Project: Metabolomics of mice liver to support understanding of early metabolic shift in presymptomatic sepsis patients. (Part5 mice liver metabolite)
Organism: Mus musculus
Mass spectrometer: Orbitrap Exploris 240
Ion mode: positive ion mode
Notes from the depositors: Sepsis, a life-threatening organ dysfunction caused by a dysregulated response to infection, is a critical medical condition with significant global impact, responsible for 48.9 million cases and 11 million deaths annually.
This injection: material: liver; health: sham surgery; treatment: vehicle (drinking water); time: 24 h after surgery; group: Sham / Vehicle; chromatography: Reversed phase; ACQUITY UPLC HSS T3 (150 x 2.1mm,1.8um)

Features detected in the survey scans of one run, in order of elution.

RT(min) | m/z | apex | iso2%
7.17 | 811.300 | 1.6e6 | -
7.17 | 716.610 | 1.5e6 | -
7.17 | 695.687 | 1.3e6 | -
7.17 | 806.310 | 1.1e6 | -
7.17 | 702.492 | 1.0e6 | -
7.17 | 811.249 | 9.9e5 | -
7.17 | 717.055 | 9.4e5 | -
7.17 | 806.058 | 8.8e5 | -
7.17 | 675.668 | 8.7e5 | -
7.17 | 973.557 | 8.3e5 | -
7.17 | 702.380 | 8.0e5 | -
7.17 | 749.779 | 7.8e5 | -
7.17 | 645.250 | 7.6e5 | -
7.17 | 811.418 | 7.4e5 | -
7.17 | 395.227 | 6.9e5 | -
7.17 | 644.949 | 6.5e5 | -
7.17 | 645.350 | 6.5e5 | -
7.17 | 227.175 | 6.1e5 | -
7.17 | 645.049 | 6.0e5 | -
7.17 | 717.167 | 6.0e5 | -
7.17 | 790.052 | 5.5e5 | -
7.17 | 790.429 | 5.5e5 | -
7.17 | 973.296 | 5.4e5 | -
7.17 | 811.584 | 5.0e5 | -
7.17 | 808.614 | 5.0e5 | -
7.17 | 699.879 | 4.8e5 | -
7.17 | 659.958 | 4.8e5 | -
7.17 | 973.497 | 4.7e5 | -
7.17 | 702.714 | 4.5e5 | -
7.17 | 107.086 | 4.3e5 | -
7.17 | 702.270 | 3.8e5 | -
7.17 | 790.304 | 3.6e5 | -
7.17 | 88.076 | 3.6e5 | -
7.17 | 222.112 | 1.9e5 | -
7.18 | 685.969 | 1.6e6 | -
7.18 | 688.887 | 1.6e6 | -
7.18 | 959.953 | 1.3e6 | -
7.18 | 698.412 | 1.2e6 | -
7.18 | 733.173 | 1.1e6 | -
7.18 | 782.787 | 1.1e6 | -
